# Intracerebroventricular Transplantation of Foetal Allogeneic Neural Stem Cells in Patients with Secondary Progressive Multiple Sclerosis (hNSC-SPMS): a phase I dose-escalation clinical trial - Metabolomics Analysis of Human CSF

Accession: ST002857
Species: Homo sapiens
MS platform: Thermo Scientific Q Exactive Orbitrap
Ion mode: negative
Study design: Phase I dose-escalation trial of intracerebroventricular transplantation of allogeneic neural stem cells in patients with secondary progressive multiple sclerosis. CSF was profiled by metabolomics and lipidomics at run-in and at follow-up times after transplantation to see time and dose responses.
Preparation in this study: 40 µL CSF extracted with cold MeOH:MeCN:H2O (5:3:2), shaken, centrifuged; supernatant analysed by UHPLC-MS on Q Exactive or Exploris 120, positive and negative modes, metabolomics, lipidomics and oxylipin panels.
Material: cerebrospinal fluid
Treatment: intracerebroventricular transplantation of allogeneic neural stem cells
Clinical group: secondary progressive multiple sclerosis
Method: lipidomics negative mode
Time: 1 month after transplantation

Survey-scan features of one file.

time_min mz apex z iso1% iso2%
2.01 244.997 5.6e4 - - -
2.01 154.946 5.0e4 - - -
2.01 509.064 5.0e4 - - -
2.01 173.024 4.9e4 - - -
2.01 378.004 4.6e4 - - -
2.01 675.095 4.4e4 - - -
2.01 471.066 3.9e4 - - -
2.01 287.045 3.6e4 - - -
2.01 596.102 3.4e4 - - -
2.01 581.049 3.3e4 - - -
2.01 550.961 3.2e4 - - -
2.01 228.966 2.3e4 - - -
2.01 237.124 1.9e4 - - -
2.01 377.021 1.7e4 - - -
2.01 129.054 1.3e4 - - -
2.02 388.270 9.7e4 - - -
2.02 159.947 9.4e4 - - -
2.02 505.052 9.3e4 1 37 32
2.02 312.497 7.0e4 - - -
2.02 179.906 6.4e4 - - -
2.02 296.509 5.0e4 - - -
2.02 473.109 3.7e4 - - -
2.02 311.063 2.4e4 - - -
2.02 361.081 2.4e4 - - -
2.02 549.962 2.1e4 - - -
2.02 159.102 1.3e4 - - -
2.02 389.879 1.1e5 1 33 -
2.02 317.072 1.1e5 - - -
2.02 316.058 7.5e4 - - -
2.02 226.144 3.8e4 - - -
2.02 137.026 3.8e4 - - -
2.02 221.154 3.2e4 - - -
2.02 477.092 2.8e4 - - -
2.02 302.985 2.8e4 - - -
2.02 265.156 2.6e4 - - -
2.02 377.039 2.5e4 - - -
2.02 349.055 2.3e4 - - -
2.02 158.859 1.9e4 - - -
2.02 489.002 1.8e4 - - -
2.02 264.983 1.7e4 - - -
2.02 178.504 1.6e4 - - -
2.02 226.120 1.4e4 - - -
2.03 313.658 8.5e4 - - -
2.03 297.583 6.5e4 - - -
2.03 223.376 4.8e4 - - -
2.03 367.213 3.8e4 - - -
2.03 312.506 3.8e4 - - -
2.03 296.517 2.9e4 - - -
2.03 222.683 2.5e4 - - -
2.03 564.956 1.9e4 - - -
2.03 283.228 1.7e4 - - -
2.03 301.031 1.5e4 - - -
2.04 228.124 2.6e4 - - -
2.04 417.286 2.4e4 - - -
2.04 255.172 1.6e4 - - -
2.04 264.135 1.4e4 - - -
2.04 199.133 3.6e4 - - -
2.04 425.070 2.9e4 - - -
2.04 524.135 1.3e4 - - -
2.04 310.178 1.1e4 - - -
2.05 225.160 2.3e4 - - -
2.05 257.240 2.3e4 - - -
2.05 353.200 2.3e4 - - -
2.05 223.108 2.0e4 - - -
2.05 208.097 1.4e4 - - -
2.05 199.108 1.4e4 - - -
2.06 281.016 1.6e4 - - -
2.06 131.060 1.6e4 - - -
2.06 238.892 1.3e4 - - -
2.07 434.013 1.9e4 - - -
2.07 327.192 1.8e4 - - -
2.07 168.002 1.5e4 - - -
2.07 222.977 1.5e4 - - -
2.07 292.204 1.5e4 - - -
2.07 238.156 1.2e4 - - -
2.07 232.109 1.8e4 - - -
2.07 277.156 1.4e4 - - -
2.08 329.073 2.4e4 - - -
2.08 247.170 1.9e4 - - -
2.08 286.203 1.3e4 - - -
2.08 243.953 1.3e4 - - -
2.09 315.022 2.2e4 - - -
2.09 183.077 1.5e4 - - -
2.09 291.200 5.5e4 - - -
2.09 361.081 1.7e4 - - -
2.09 214.189 1.7e4 - - -
2.09 243.135 1.2e4 - - -
2.09 229.109 1.0e4 - - -
2.10 233.129 1.6e4 - - -
2.10 196.109 1.5e4 - - -
2.10 301.167 1.4e4 - - -
2.10 208.097 1.1e4 - - -
2.11 226.029 2.3e4 - - -
2.11 555.350 2.2e4 - - -
2.11 149.059 1.5e4 - - -
2.11 191.093 1.4e4 - - -
2.11 280.167 1.3e4 - - -
2.11 473.283 4.0e4 - - -
2.11 156.980 1.3e4 - - -
2.11 335.190 1.3e4 - - -
2.11 317.080 1.3e4 - - -
2.11 178.087 1.0e4 - - -
2.12 259.119 3.1e4 - - -
2.12 341.208 1.4e4 - - -
2.12 217.109 1.4e4 - - -
2.12 195.077 1.4e4 - - -
2.12 485.020 1.4e4 - - -
2.12 183.138 1.3e4 - - -
2.12 198.077 1.1e4 - - -
2.12 231.143 1.1e4 - - -
2.12 238.120 1.1e4 - - -
2.13 526.253 1.4e4 - - -
2.13 177.066 1.3e4 - - -
2.13 524.135 1.1e4 - - -
2.13 434.030 8.6e3 - - -
2.14 407.145 2.3e4 - - -
2.14 125.071 1.6e4 - - -
2.14 183.102 1.2e4 - - -
2.14 573.091 2.6e4 - - -
2.14 390.312 1.6e4 - - -
2.14 421.187 1.3e4 - - -
2.14 478.253 1.3e4 - - -
2.15 293.180 5.7e4 - - -
2.15 327.094 3.1e4 - - -
2.15 261.136 1.5e4 - - -
2.15 244.155 1.4e4 - - -
2.15 198.124 1.4e4 - - -
2.15 240.161 1.4e4 - - -
2.15 127.050 1.3e4 - - -
2.16 126.904 2.0e4 - - -
2.16 426.323 1.4e4 - - -
2.16 194.118 1.3e4 - - -
2.16 162.066 1.2e4 - - -
2.16 247.145 1.0e4 - - -
2.16 600.110 3.0e4 1 62 -
2.17 152.082 1.7e4 - - -
2.17 133.040 1.2e4 - - -
2.17 322.178 1.2e4 - - -
2.18 635.037 9.4e4 1 50 65
2.18 580.362 4.3e4 - - -
2.18 663.057 4.0e4 - - -
2.18 664.055 3.1e4 - - -
2.18 525.041 3.0e4 - - -
2.18 466.111 2.4e4 - - -
2.18 127.086 1.8e4 - - -
2.18 213.124 1.8e4 - - -
2.18 301.145 1.8e4 - - -
2.18 250.145 1.7e4 - - -
2.18 200.129 1.6e4 - - -
2.18 132.044 1.3e4 - - -
2.19 331.053 9.2e4 1 25 -
2.19 439.068 6.2e4 - - -
2.19 313.043 6.0e4 - - -
2.19 407.085 5.2e4 - - -
2.19 327.233 5.1e4 - - -
2.19 333.138 2.9e4 - - -
2.19 300.263 2.6e4 - - -
2.19 179.071 1.5e4 - - -
2.20 165.102 2.0e4 - - -
2.20 379.000 4.5e4 - - -
2.21 243.036 6.0e4 - - -
2.21 157.097 5.9e4 - - -
2.21 305.198 5.8e4 - - -
2.21 200.173 3.6e4 - - -
2.22 206.996 1.2e5 - - -
2.22 222.937 9.8e4 - - -
2.22 323.047 7.7e4 - - -
2.22 322.051 7.6e4 - - -
2.22 261.042 7.3e4 - - -
2.22 209.030 5.7e4 - - -
2.22 307.035 5.1e4 - - -
2.22 298.247 3.7e4 - - -
2.22 302.023 2.9e4 - - -
2.23 299.259 1.1e5 - - -
2.23 223.121 1.1e5 - - -
2.23 335.574 1.0e5 - - -
2.23 242.038 8.5e4 - - -
2.23 378.004 8.4e4 - - -
2.23 321.063 7.2e4 - - -
2.23 225.378 6.6e4 - - -
2.23 526.091 6.4e4 - - -
2.23 434.320 5.4e4 - - -
2.23 286.167 4.9e4 - - -
2.23 213.025 4.8e4 - - -
2.23 303.003 4.4e4 - - -
2.23 285.065 4.4e4 - - -
2.23 464.059 3.8e4 - - -
2.23 192.980 3.3e4 - - -
2.23 582.048 3.3e4 - - -
2.24 433.030 8.7e4 - - -
2.24 360.085 7.8e4 - - -
2.24 473.078 6.6e4 - - -
2.24 157.086 5.6e4 - - -
2.24 143.070 3.4e4 - - -
2.24 501.087 2.8e4 - - -
2.24 377.021 2.7e4 - - -
2.24 333.228 2.4e4 - - -
2.25 595.101 9.1e4 1 52 -
2.25 302.006 6.3e4 - - -
2.25 527.020 5.0e4 - - -
2.25 284.162 4.1e4 - - -
2.25 595.122 4.1e4 - - -
2.25 389.290 3.4e4 - - -
2.25 675.095 3.4e4 - - -
2.25 149.059 3.2e4 - - -
2.26 156.066 1.9e4 - - -
2.26 125.071 1.6e4 - - -
2.26 223.145 8.0e4 - - -
2.26 269.151 7.7e4 - - -
2.26 130.040 3.2e4 - - -
2.26 143.107 3.2e4 - - -
2.26 205.097 2.6e4 - - -
2.26 164.980 2.5e4 - - -
2.26 185.092 2.4e4 - - -
2.26 148.957 1.6e4 - - -
2.26 131.060 1.4e4 - - -
2.27 140.071 1.0e5 - - -
2.27 148.076 7.6e4 - - -
2.27 225.124 4.8e4 - - -
2.27 172.097 4.2e4 - - -
2.27 224.129 3.4e4 - - -
2.27 235.974 3.2e4 - - -
2.27 301.041 2.6e4 - - -
2.27 175.087 2.4e4 - - -
2.27 451.059 2.3e4 - - -
2.27 144.102 1.9e4 - - -
2.27 127.050 1.8e4 - - -
2.28 434.103 3.8e4 - - -
2.28 132.056 1.6e4 - - -
2.29 409.236 7.5e4 - - -
2.29 215.009 4.3e4 - - -
2.29 189.103 2.6e4 - - -
2.30 495.067 3.7e4 - - -
2.30 250.145 2.5e4 - - -
2.30 210.124 2.4e4 - - -
2.30 433.102 1.2e5 - - -
2.30 391.020 7.7e4 - - -
2.30 239.140 3.6e4 - - -
2.30 220.109 3.0e4 - - -
2.31 179.019 7.7e4 - - -
2.31 169.034 6.8e4 - - -
2.31 147.029 4.9e4 - - -
2.31 195.014 4.7e4 - - -
2.31 212.129 4.3e4 - - -
2.31 186.113 4.2e4 - - -
2.31 179.056 3.4e4 - - -
2.31 188.129 3.1e4 - - -
2.31 194.118 2.8e4 - - -
2.31 157.061 2.7e4 - - -
2.32 469.087 9.9e4 1 48 -
2.32 193.035 9.5e4 - - -
2.32 207.087 9.4e4 - - -
2.32 247.044 8.1e4 - - -
2.32 247.031 6.8e4 - - -
2.32 432.305 6.6e4 - - -
2.32 153.002 5.8e4 - - -
2.32 279.233 5.3e4 - - -
2.32 136.972 4.0e4 - - -
2.32 151.987 3.9e4 - - -
2.32 168.019 3.5e4 - - -
2.32 267.233 3.2e4 - - -
2.32 298.247 3.0e4 - - -
2.33 423.073 9.2e4 1 30 -
2.33 211.046 7.0e4 - - -
2.33 133.985 6.2e4 - - -
2.33 182.082 4.7e4 - - -
2.33 213.025 3.6e4 - - -
2.33 302.985 3.0e4 - - -
2.33 156.980 2.9e4 - - -
2.33 206.163 2.8e4 - - -
2.34 345.032 9.5e4 - - -
2.34 565.018 5.1e4 - - -
2.34 168.066 3.3e4 - - -
2.34 132.977 2.6e4 - - -
2.34 227.986 2.6e4 - - -
2.34 284.170 1.9e4 - - -
2.35 418.958 1.1e5 - - -
2.35 604.088 1.1e5 - - -
2.35 274.972 1.1e5 - - -
2.35 287.044 8.6e4 - - -
2.35 579.070 8.0e4 1 48 -
2.35 439.077 7.8e4 - - -
2.35 731.066 7.5e4 1 67 -
2.35 507.139 7.3e4 - - -
2.35 821.118 7.3e4 1 48 84
2.35 305.964 7.2e4 - - -
2.35 531.046 7.0e4 - - -
2.35 244.997 6.9e4 - - -
2.35 699.077 6.3e4 - - -
2.35 359.048 5.7e4 - - -
2.35 473.109 5.7e4 - - -
2.35 477.093 5.3e4 - - -
2.35 471.066 5.2e4 - - -
2.35 242.221 5.0e4 - - -
2.35 213.149 4.9e4 - - -
2.35 453.093 4.2e4 - - -
2.35 582.378 4.2e4 - - -
2.35 154.946 4.0e4 - - -
2.35 464.096 4.0e4 - - -
2.35 237.044 3.5e4 - - -
2.35 200.173 2.6e4 - - -
2.35 245.151 2.5e4 - - -
2.35 270.216 2.5e4 - - -
2.36 388.283 1.1e5 - - -
2.36 164.820 9.9e4 - - -
2.36 208.976 8.1e4 - - -
2.36 493.124 7.7e4 - - -
2.36 148.820 7.5e4 - - -
2.36 746.139 6.4e4 - - -
2.36 490.999 5.9e4 - - -
2.36 306.961 5.5e4 - - -
2.36 517.030 4.9e4 - - -
2.36 266.963 4.9e4 - - -
2.36 655.069 4.8e4 1 64 -
2.36 455.071 4.7e4 - - -
2.36 585.100 4.6e4 - - -
2.36 803.105 4.3e4 - - -
2.36 388.865 4.1e4 - - -
2.36 674.128 3.5e4 - - -
2.36 203.029 3.0e4 - - -
2.36 301.031 2.8e4 - - -
2.36 162.066 2.3e4 - - -
2.37 429.047 1.1e5 - - -
2.37 323.220 5.8e4 - - -
2.37 302.023 4.0e4 - - -
2.37 338.240 3.5e4 - - -
2.37 390.312 3.5e4 - - -
2.37 170.081 3.4e4 - - -
2.37 204.114 3.2e4 - - -
2.37 135.055 2.4e4 - - -
2.38 371.120 1.1e5 - - -
2.39 154.086 9.1e4 - - -
2.39 153.102 7.9e4 - - -
2.39 488.108 6.0e4 1 51 -
2.39 655.421 5.5e4 - - -
2.39 199.133 4.2e4 - - -
2.39 226.144 4.1e4 - - -
2.39 197.093 3.1e4 - - -
2.41 135.047 1.2e5 - - -
2.41 429.195 9.9e4 - - -
2.41 434.012 6.1e4 - - -
2.41 465.093 5.4e4 - - -
2.41 507.049 5.0e4 - - -
2.41 157.061 4.0e4 - - -
2.41 172.993 3.9e4 - - -
2.43 238.676 1.0e5 - - -
2.43 301.041 8.9e4 - - -
2.43 367.244 8.4e4 - - -
2.43 358.993 7.6e4 - - -
2.43 316.058 6.2e4 - - -
2.43 192.981 4.5e4 - - -
2.43 137.026 3.7e4 - - -
2.43 177.102 3.1e4 - - -
2.44 388.062 9.1e4 - - -
2.44 230.140 8.3e4 - - -
2.44 261.042 7.5e4 - - -
2.44 282.252 5.0e4 - - -
2.45 170.118 8.3e4 - - -
2.45 525.078 5.1e4 - - -
2.45 168.102 4.7e4 - - -
2.46 321.063 8.9e4 - - -
2.46 467.287 4.7e4 - - -
2.47 391.020 6.8e4 - - -
2.47 259.119 5.8e4 - - -
2.47 224.671 5.7e4 - - -
2.47 180.102 3.7e4 - - -
2.48 684.094 7.5e4 - - -
2.48 604.056 3.8e4 - - -
2.48 172.097 3.3e4 - - -
2.48 506.052 7.5e4 - - -
2.48 452.024 4.1e4 - - -
2.48 164.071 2.7e4 - - -
2.49 665.054 7.6e4 - - -
2.49 508.031 5.4e4 - - -
2.49 239.163 4.8e4 - - -
2.49 126.904 3.7e4 - - -
2.49 171.113 3.6e4 - - -
2.49 176.082 3.6e4 - - -
2.50 525.041 9.5e4 - - -
2.50 270.252 8.0e4 - - -
2.50 179.056 7.7e4 - - -
2.50 327.094 5.0e4 - - -
2.50 185.118 3.3e4 - - -
2.51 676.106 1.2e5 1 52 -
2.51 614.076 1.0e5 - - -
2.51 659.027 9.1e4 - - -
2.51 494.070 8.6e4 - - -
2.51 585.099 4.6e4 - - -
2.51 198.113 4.3e4 - - -
2.51 139.086 3.1e4 - - -
2.52 580.362 9.6e4 - - -
2.52 369.301 8.4e4 - - -
2.52 651.086 3.7e4 - - -
2.53 450.062 1.0e5 - - -
2.53 305.198 6.1e4 - - -
2.54 223.676 8.9e4 - - -
2.54 615.073 8.7e4 - - -
2.54 171.102 6.0e4 - - -
2.56 525.112 9.8e4 - - -
2.58 169.097 1.1e5 - - -
